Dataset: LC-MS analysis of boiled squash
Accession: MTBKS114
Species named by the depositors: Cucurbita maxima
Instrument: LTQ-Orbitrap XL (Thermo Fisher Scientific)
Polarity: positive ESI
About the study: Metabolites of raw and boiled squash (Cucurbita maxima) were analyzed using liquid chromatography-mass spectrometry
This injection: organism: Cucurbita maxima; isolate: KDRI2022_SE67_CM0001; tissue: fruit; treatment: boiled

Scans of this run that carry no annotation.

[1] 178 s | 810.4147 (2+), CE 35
736.3310 999;
679.9872 891;
737.1022 841;
1164.4551 314;
788.0792 302;
665.9696 211;
1165.5200 174;
680.9947 154;
793.3644 133;
1221.6101 125;
1065.4546 122;
1066.4119 85;
722.8902 84;
722.2498 82;
1222.5833 73;
727.6705 64;
308.2144 55;
788.9815 49

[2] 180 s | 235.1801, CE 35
86.0582 999;
87.0571 46

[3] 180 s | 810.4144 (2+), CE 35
737.0220 999;
736.2905 851;
679.7676 522;
680.5161 461;
1164.4531 331;
788.1329 290;
1165.5171 196;
722.4058 160;
1221.5562 155;
1065.3739 145;
665.8744 136;
666.5447 134;
793.1513 133;
723.1819 121;
1066.4613 78;
994.4275 77;
727.6258 67;
1222.5706 66

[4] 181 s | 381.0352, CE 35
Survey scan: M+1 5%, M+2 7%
312.9902 999;
311.9199 420

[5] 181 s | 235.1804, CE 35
86.0282 999;
87.0733 53

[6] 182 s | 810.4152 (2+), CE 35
736.3699 999;
737.0262 697;
680.5430 457;
679.7678 423;
1164.4443 296;
666.1025 243;
722.5944 230;
1165.5315 187;
788.5642 146;
787.8658 144;
1221.5548 138;
1065.4109 133;
793.0901 99;
994.3469 79;
1222.5225 73;
1066.4453 70;
728.4163 56;
794.0217 56

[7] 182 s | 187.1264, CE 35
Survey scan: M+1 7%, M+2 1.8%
87.9603 999;
145.9049 918;
114.9710 231;
142.9711 183;
124.9537 170;
96.9696 114;
163.7953 87;
128.9700 81;
159.1574 58;
142.0647 48;
104.9716 37;
139.1547 30

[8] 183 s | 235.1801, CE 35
86.0362 999;
87.0964 48

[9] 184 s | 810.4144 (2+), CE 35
736.3367 999;
680.0245 892;
737.0609 824;
1164.4810 277;
722.6437 206;
1165.4666 198;
788.5788 187;
787.8234 147;
793.6479 138;
1065.4254 137;
680.9171 133;
1221.4508 124;
666.5527 106;
665.8878 105;
1222.4794 86;
727.7213 80;
1066.4941 78;
994.3162 75

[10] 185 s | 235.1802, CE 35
86.0877 999;
87.0733 58

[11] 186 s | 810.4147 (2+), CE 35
736.7401 999;
679.8223 332;
680.5340 267;
1164.4414 210;
736.1272 164;
722.5457 139;
1165.4758 114;
787.9185 100;
665.9059 99;
788.5635 94;
1221.5203 84;
666.5569 80;
1065.4473 79;
793.1697 76;
728.0980 48;
994.3105 48;
1222.5051 47;
1066.4856 40

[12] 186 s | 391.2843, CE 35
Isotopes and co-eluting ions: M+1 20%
149.0085 999;
278.8935 280;
166.9927 194
